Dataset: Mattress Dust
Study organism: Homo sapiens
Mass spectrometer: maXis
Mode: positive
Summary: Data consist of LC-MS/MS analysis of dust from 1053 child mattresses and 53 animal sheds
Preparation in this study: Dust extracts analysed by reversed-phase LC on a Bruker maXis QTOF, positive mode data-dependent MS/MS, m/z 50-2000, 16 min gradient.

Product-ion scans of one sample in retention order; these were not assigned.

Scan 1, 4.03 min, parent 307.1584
- Big peaks, >20%: 175.039, 207.065, 251.091
- Mid-size peaks, 5-20%: 119.049, 147.044
- Small peaks, <5%: 179.070, 236.066

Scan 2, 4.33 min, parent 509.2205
- Big peaks, >20%: 451.216, 509.221
- Mid-size peaks, 5-20%: 251.088, 252.093, 452.216

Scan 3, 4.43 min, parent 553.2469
- Big peaks, >20%: 495.243, 553.247
- Mid-size peaks, 5-20%: 496.244
- Small peaks, <5%: 115.962, 437.238

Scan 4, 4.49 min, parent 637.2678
- Big peaks, >20%: 579.261, 637.267

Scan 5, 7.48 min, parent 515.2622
- Big peaks, >20%: 184.073, 515.263
- Mid-size peaks, 5-20%: 104.106, 500.316
- Small peaks, <5%: 125.001

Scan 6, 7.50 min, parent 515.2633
- Big peaks, >20%: 184.073, 515.263
- Mid-size peaks, 5-20%: 104.108
- Small peaks, <5%: 125.001, 500.303

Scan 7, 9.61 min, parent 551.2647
- Big peaks, >20%: 478.239, 551.265
- Mid-size peaks, 5-20%: 479.241, 523.277, 533.247
- Small peaks, <5%: 492.245, 495.278

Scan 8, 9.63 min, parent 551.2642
- Big peaks, >20%: 478.236, 551.264
- Mid-size peaks, 5-20%: 422.248, 463.212, 479.239, 523.269, 533.249, 536.252

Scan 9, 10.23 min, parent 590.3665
- Big peaks, >20%: 533.256, 534.259
- Mid-size peaks, 5-20%: 447.219, 460.226, 461.234, 505.221, 564.236, 565.280
- Small peaks, <5%: 459.219, 492.253

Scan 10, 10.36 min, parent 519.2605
- Big peaks, >20%: 519.261
- Small peaks, <5%: 479.311

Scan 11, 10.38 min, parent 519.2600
- Big peaks, >20%: 519.259
- Small peaks, <5%: 501.480

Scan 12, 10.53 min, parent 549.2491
- Big peaks, >20%: 549.248
- Mid-size peaks, 5-20%: 489.232, 490.233, 503.246

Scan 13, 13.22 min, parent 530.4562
- Big peaks, >20%: 530.458
- Mid-size peaks, 5-20%: 292.228, 460.374, 512.450, 513.448
- Small peaks, <5%: 461.381
